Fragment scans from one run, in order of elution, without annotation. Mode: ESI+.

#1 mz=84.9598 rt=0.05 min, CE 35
      mass I(rel) [%]
=====================
    80.161        100
    77.346         93
    67.411         79
    67.054         89
    66.368         76
    60.023         83
    57.858         95
    55.240         94
    54.556         80
    52.304         93

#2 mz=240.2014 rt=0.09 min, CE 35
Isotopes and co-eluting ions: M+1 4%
      mass I(rel) [%]
=====================
   224.575         84
   183.441         82
   180.065         95
   145.011        100
   109.658         82
    53.621         84
    52.498         71

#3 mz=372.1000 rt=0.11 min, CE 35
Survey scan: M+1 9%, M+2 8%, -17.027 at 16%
      mass I(rel) [%]
=====================
   356.072         74
   355.071         12
   304.021          3
   300.063          5
   299.063          3
   286.011         70
   285.011         44
   269.980         19
   268.979         13
   268.000          6
    92.061          9
    92.057         13
    91.058         93
    75.026          4
    74.050         11
    74.047         12
    73.047        100
    61.011          4

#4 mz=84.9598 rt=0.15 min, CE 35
      mass I(rel) [%]
=====================
    74.182         92
    67.456         88
    62.773         81
    56.965         84
    56.604        100

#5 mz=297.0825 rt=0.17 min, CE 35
      mass I(rel) [%]
=====================
   283.032         87
   281.052         92
   267.000        100
   265.021         11
   225.044         23
   214.096         12
    91.058         42
    73.047         83
    70.978         11

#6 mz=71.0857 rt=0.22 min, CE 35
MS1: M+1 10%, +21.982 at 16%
      mass I(rel) [%]
=====================
    61.697        100

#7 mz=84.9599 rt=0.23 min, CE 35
      mass I(rel) [%]
=====================
    81.951         82
    81.009         80
    72.880         93
    69.005        100
    67.098         87
    61.952         74
    57.949         95
    55.904         85
    53.003         92
    50.910         97

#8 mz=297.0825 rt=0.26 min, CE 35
      mass I(rel) [%]
=====================
   283.032        100
   281.052         70
   267.000         74
   265.021         12
   244.977          9
   225.043         20
   163.188          9
   134.822          8
   115.925          8
    91.058         30
    73.047         57

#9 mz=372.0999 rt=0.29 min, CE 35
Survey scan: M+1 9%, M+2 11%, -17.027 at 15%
      mass I(rel) [%]
=====================
   356.072         61
   355.071         12
   304.021          3
   300.062          7
   286.011         63
   285.011         38
   284.032          3
   269.979         21
   268.979         12
   167.056          3
    92.061          7
    92.057         12
    91.058         85
    74.051          9
    74.047         11
    73.047        100
    62.990          3
    61.011          3

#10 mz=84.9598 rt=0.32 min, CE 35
      mass I(rel) [%]
=====================
    73.597         85
    56.965        100
    56.155         83
    53.789         85

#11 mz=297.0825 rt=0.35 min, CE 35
      mass I(rel) [%]
=====================
   283.031        100
   281.052         70
   277.740          7
   276.892          7
   266.999         62
   227.022          9
   225.043         15
   224.246          8
   213.836          8
    91.058         35
    79.096          8
    73.047         62

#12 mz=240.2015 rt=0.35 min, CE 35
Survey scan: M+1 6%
      mass I(rel) [%]
=====================
   240.203        100
   183.703         75
   166.456         79
    61.024         69
    60.208         68
    56.109         67
    50.845         62

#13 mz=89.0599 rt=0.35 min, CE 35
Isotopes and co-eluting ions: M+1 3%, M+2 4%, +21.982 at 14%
      mass I(rel) [%]
=====================
    61.029        100

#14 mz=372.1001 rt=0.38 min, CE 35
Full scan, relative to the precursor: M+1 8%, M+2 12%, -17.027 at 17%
      mass I(rel) [%]
=====================
   356.072         58
   355.071         10
   304.022          3
   300.063          6
   299.062          5
   286.011         70
   285.011         43
   269.979         22
   268.979         15
   268.000          5
   167.056          3
    92.061         10
    92.057         18
    91.058         95
    74.051          9
    74.047         14
    73.047        100
    61.011          4

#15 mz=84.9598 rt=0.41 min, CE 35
      mass I(rel) [%]
=====================
    77.506        100
    59.035         95

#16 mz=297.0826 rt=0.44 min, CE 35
      mass I(rel) [%]
=====================
   283.031         91
   281.052         81
   267.000        100
   265.021         15
   225.043         30
    91.058         43
    73.047         84

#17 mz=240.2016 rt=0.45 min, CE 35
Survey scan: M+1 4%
      mass I(rel) [%]
=====================
   236.794         74
   196.723         82
   139.919         87
   125.478        100
    95.846         69
    93.610         71
    76.293         77
    59.875         73

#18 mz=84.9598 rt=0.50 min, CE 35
      mass I(rel) [%]
=====================
    75.925         84
    72.355        100
    63.140         86
    61.837         90
    54.888         78

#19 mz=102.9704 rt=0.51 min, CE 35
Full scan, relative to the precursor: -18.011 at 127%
      mass I(rel) [%]
=====================
    88.257         24
    84.960        100
    61.001         23
    56.965         68

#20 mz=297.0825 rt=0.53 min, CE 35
      mass I(rel) [%]
=====================
   283.793         12
   283.031        100
   281.052         86
   267.000         94
   225.044         28
   223.029         10
   164.923         10
   158.951         10
   117.083          9
    91.060          9
    91.058         48
    87.037          9
    82.870          9
    73.047         61
    51.000          9

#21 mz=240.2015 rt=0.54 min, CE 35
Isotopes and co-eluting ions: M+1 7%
      mass I(rel) [%]
=====================
   217.789        100
   180.955         91
   112.008         89
   100.074         88
    92.977         79
    61.031         86

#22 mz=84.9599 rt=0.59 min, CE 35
      mass I(rel) [%]
=====================
    80.182         88
    76.363         93
    72.881         89
    71.514         85
    67.054        100
    57.743         89
    55.387         84
    50.514         91
    50.428         87

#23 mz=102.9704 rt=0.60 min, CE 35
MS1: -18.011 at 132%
      mass I(rel) [%]
=====================
    97.382         21
    95.068         26
    84.960         86
    56.965        100
    52.637         25
    52.247         24

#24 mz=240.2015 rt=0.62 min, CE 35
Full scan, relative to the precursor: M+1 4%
      mass I(rel) [%]
=====================
   240.203        100
   138.023         49
   124.097         50
    53.904         45
    53.084         58

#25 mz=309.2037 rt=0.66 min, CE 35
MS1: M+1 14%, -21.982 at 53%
      mass I(rel) [%]
=====================
   309.205        100
   291.710         25
   235.947         23
   222.196         28
   204.102         24
   202.935         27
   200.989         24
   200.807         21
    70.069         28
    66.021         31

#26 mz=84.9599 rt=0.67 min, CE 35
      mass I(rel) [%]
=====================
    75.885        100
    62.026         90
    60.999         95
    55.078         89
    55.043         81

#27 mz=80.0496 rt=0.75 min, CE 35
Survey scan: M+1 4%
      mass I(rel) [%]
=====================
    80.050        100
    69.849          4
    63.171          4
    62.386          4
    58.511          5
    53.039          8

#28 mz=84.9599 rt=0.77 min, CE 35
      mass I(rel) [%]
=====================
    77.274        100
    65.560         91
    61.097         86
    60.612         92
    58.576         81
    56.177         97

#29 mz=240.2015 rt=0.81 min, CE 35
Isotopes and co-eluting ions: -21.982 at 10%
      mass I(rel) [%]
=====================
   228.803        100
   194.432         90
   160.388         72
    93.386         82
    89.564         75
    75.056         79

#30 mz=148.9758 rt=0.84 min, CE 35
      mass I(rel) [%]
=====================
   125.003         15
   111.024         28
   106.992          8
   102.971         10
    97.008         36
    97.005          7
    86.062          5
    84.960        100
    78.999          6
    78.998         31
    71.029          6
    68.066          6
    64.940          6
    56.965         22

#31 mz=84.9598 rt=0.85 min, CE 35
      mass I(rel) [%]
=====================
    72.733         94
    70.100        100
    63.461         94
    57.947         92
    57.235         94

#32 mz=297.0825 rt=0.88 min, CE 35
      mass I(rel) [%]
=====================
   283.031         88
   281.052         65
   268.979         10
   267.000        100
   265.020         16
   225.044         26
   205.844          9
    91.058         38
    73.047         65

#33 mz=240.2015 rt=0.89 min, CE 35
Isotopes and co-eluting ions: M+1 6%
      mass I(rel) [%]
=====================
   240.202        100
   197.253         75
   176.851         84
    69.071         72
    64.058         72

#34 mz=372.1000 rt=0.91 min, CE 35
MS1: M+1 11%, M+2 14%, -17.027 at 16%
      mass I(rel) [%]
=====================
   356.072         65
   355.071         10
   300.062          9
   299.063          4
   286.011         59
   285.011         40
   269.979         22
   268.979         17
   268.000          4
   167.056          3
    93.037          3
    92.061          7
    92.057         16
    91.058         90
    74.051         10
    74.047         14
    73.047        100
    61.011          5

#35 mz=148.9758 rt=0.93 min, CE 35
      mass I(rel) [%]
=====================
   125.003         13
   121.008          7
   111.024         22
   106.992          6
   102.971          8
    97.008         35
    84.960        100
    78.997         22
    78.920          4
    60.987         11
    56.965         22
    53.916          4

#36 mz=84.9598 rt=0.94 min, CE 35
      mass I(rel) [%]
=====================
    74.019         91
    65.869         94
    58.111         84
    56.947         95
    56.407        100
    54.486         94
    51.651         88
    51.517         85
    50.265         87

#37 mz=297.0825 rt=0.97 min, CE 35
      mass I(rel) [%]
=====================
   283.031        100
   281.052         71
   267.000         97
   265.021         20
   250.223         10
   225.044         32
   117.007          9
    98.106          7
    91.058         37
    73.047         71

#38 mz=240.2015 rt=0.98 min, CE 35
      mass I(rel) [%]
=====================
   129.975         80
   125.159        100
    93.862         86
    56.008         90

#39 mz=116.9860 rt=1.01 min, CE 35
      mass I(rel) [%]
=====================
    84.960         71
    81.109         48
    80.062         48
    72.045        100
    70.065         76
    56.965         96
    52.896         43
    51.009         51

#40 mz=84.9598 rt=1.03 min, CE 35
      mass I(rel) [%]
=====================
    72.672         88
    71.666         90
    58.920         88
    56.933        100
    53.563         83

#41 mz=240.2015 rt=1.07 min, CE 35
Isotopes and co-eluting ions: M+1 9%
      mass I(rel) [%]
=====================
   182.563         86
   168.406         88
   164.355         93
   145.983         98
   108.887        100
    92.102         94
    88.778         95
    72.831         96
    72.593         87

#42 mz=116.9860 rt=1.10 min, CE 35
      mass I(rel) [%]
=====================
    98.391         53
    93.275         53
    84.960        100
    72.045         60
    66.508         52
    61.029         67
    56.611         55

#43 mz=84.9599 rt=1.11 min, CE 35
      mass I(rel) [%]
=====================
    77.126         87
    72.535        100
    69.337         94
    64.298         89
    55.727         84
    50.693        100

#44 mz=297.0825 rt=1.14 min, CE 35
      mass I(rel) [%]
=====================
   283.031        100
   281.052         81
   279.906         10
   267.000         91
   265.021         18
   225.044         36
    91.058         36
    89.032         11
    73.047         83

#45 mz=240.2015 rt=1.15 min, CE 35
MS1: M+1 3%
      mass I(rel) [%]
=====================
   240.202         90
   203.985         73
   153.878         71
   129.860         70
    53.915        100

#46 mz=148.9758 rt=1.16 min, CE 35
      mass I(rel) [%]
=====================
   128.012          6
   125.003          8
   111.024         23
   106.992          7
   102.971          8
    97.008         30
    91.000          5
    84.960        100
    78.997         17
    60.987          7
    56.965         18

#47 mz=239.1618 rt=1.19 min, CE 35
      mass I(rel) [%]
=====================
   239.163        100
   205.252         27
   160.135         32
   150.081         29
    91.058         49
    73.047         68

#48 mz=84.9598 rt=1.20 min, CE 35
      mass I(rel) [%]
=====================
    79.075         87
    73.095         95
    56.965        100

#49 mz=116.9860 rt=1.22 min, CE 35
      mass I(rel) [%]
=====================
    84.960         59
    72.045        100
    63.932         47
    61.029         72
    59.049         60
    56.965         76
    49.999         57

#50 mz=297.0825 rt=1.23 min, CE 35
      mass I(rel) [%]
=====================
   283.032         94
   281.052         87
   267.000        100
   265.021         22
   225.043         24
   168.882         11
   163.118         12
   120.954         10
    91.058         45
    73.047         73

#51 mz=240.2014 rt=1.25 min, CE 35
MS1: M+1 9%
      mass I(rel) [%]
=====================
   218.197         32
   214.851         39
   211.335         36
   208.672         36
   206.169         31
   178.265         35
   173.534        100
   170.386         35
   146.799         35
    90.682         36
    88.852         33
    86.302         37
    85.789         33
    74.397         32
    74.364         35
    53.674         32
    53.479         35

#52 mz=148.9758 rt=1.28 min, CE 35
      mass I(rel) [%]
=====================
   139.019          6
   125.003         13
   111.024         25
    97.008         35
    90.057          6
    84.960        100
    78.997         20
    61.912          5
    60.993          5
    60.987         15
    56.965         22
    53.063          6

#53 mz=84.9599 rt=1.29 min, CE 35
      mass I(rel) [%]
=====================
    82.645         84
    73.923        100

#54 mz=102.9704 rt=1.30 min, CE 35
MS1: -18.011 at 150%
      mass I(rel) [%]
=====================
    91.995         37
    90.916         39
    84.960        100
    56.965         73
    56.050         37
    53.894         35

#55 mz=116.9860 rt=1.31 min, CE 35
      mass I(rel) [%]
=====================
   107.916         87
    84.960        100
    71.049         88
    64.898         66
    61.029         95
    58.050         88
    51.029         64
    50.052         91

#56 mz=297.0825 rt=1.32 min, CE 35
      mass I(rel) [%]
=====================
   283.031        100
   281.052         81
   267.000         90
   265.021         22
   245.213         11
   225.044         22
   159.897         10
   139.854          9
    91.058         38
    73.047         88
    56.071         10
    56.005         12
    55.933          9

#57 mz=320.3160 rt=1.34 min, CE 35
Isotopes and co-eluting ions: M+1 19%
      mass I(rel) [%]
=====================
   279.875         83
   274.978        100
   137.177         96
   101.921         79
    97.955         98

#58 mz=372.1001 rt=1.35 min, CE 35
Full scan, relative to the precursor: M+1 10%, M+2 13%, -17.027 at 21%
      mass I(rel) [%]
=====================
   356.072         64
   355.072         11
   300.063          3
   299.063          4
   286.011         65
   285.011         42
   269.979         24
   268.979         14
   267.999          3
   267.000          4
   149.045          4
    92.061         10
    92.057         15
    91.058         88
    74.050         10
    74.047         15
    73.047        100
    61.011          5

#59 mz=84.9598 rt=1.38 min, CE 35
      mass I(rel) [%]
=====================
    73.601        100
    51.715        100
    51.645         99

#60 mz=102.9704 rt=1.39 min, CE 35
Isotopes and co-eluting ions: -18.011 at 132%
      mass I(rel) [%]
=====================
    84.960        100
    78.922         30
    64.510         27
    60.373         26
    56.965         77
    56.383         34
    52.638         30

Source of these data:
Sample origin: Vibrio cholerae
Acquired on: Thermo Fusion Orbitrap
This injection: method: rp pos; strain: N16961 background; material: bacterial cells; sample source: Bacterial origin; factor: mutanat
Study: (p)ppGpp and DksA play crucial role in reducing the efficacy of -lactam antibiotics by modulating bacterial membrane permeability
